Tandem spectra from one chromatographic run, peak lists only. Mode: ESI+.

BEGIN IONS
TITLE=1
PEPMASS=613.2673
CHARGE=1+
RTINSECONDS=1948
239.184 40
339.994 15
596.199 100
END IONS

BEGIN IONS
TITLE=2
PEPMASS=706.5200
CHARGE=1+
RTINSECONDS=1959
183.987 100
184.971 24
185.998 10
339.964 6
349.303 4
END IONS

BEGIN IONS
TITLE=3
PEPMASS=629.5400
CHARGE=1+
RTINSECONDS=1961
203.155 3
267.221 4
270.271 3
271.207 9
289.233 7
327.245 5
341.297 100
342.286 47
343.283 27
345.243 24
555.581 4
573.443 5
611.430 7
END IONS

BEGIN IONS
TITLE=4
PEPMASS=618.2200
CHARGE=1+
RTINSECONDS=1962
277.256 11
279.251 10
280.134 29
341.282 91
342.365 30
558.457 23
561.373 22
562.379 100
574.523 9
582.316 15
583.365 9
599.517 43
600.453 80
601.333 64
END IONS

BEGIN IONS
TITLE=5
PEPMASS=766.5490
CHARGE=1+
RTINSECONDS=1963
183.971 100
364.242 5
377.298 3
403.246 9
406.219 4
625.520 40
706.475 4
748.553 13
749.501 9
766.552 6
END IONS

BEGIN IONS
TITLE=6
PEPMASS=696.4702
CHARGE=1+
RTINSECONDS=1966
183.996 3
262.296 5
476.316 5
504.566 5
516.492 83
518.525 9
534.513 33
633.432 4
639.415 4
640.407 33
648.537 5
678.512 9
679.464 100
680.068 5
END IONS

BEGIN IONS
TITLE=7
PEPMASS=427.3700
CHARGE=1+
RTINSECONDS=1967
128.985 5
185.091 46
203.061 16
269.162 40
287.197 7
297.154 28
315.219 100
END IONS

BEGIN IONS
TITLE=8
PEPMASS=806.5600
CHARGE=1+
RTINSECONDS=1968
183.978 100
184.982 18
185.991 6
605.531 8
606.530 14
607.556 57
621.444 11
788.543 16
END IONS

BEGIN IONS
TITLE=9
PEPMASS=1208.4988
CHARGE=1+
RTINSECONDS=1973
537.926 24
648.208 21
679.718 26
691.533 18
715.686 18
837.423 25
871.352 21
891.687 25
933.668 21
1106.702 20
1160.772 22
1173.757 16
1189.874 100
1190.921 81
END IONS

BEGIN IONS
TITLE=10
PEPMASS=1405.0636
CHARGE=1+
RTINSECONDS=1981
701.559 63
702.530 3
704.533 74
718.616 7
884.690 3
887.595 100
END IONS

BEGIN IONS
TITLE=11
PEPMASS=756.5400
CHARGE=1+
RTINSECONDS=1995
184.021 100
185.010 26
186.021 10
255.188 6
615.614 4
697.535 4
END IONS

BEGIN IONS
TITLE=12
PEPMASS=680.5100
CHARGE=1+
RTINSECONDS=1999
184.010 25
185.015 7
568.339 4
606.402 8
608.432 5
623.411 5
624.383 47
662.433 100
663.210 6
END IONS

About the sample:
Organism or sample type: Homo sapiens
MS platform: LTQ Orbitrap Velos
Preparation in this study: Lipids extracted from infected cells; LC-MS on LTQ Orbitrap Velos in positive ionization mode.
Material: cells
Method: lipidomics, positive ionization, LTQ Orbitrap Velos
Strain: 2B4
Time: 0 h post-infection
Dose: MOI 5
Treatment: icSARS-CoV delta ORF6 mutant infection
Title: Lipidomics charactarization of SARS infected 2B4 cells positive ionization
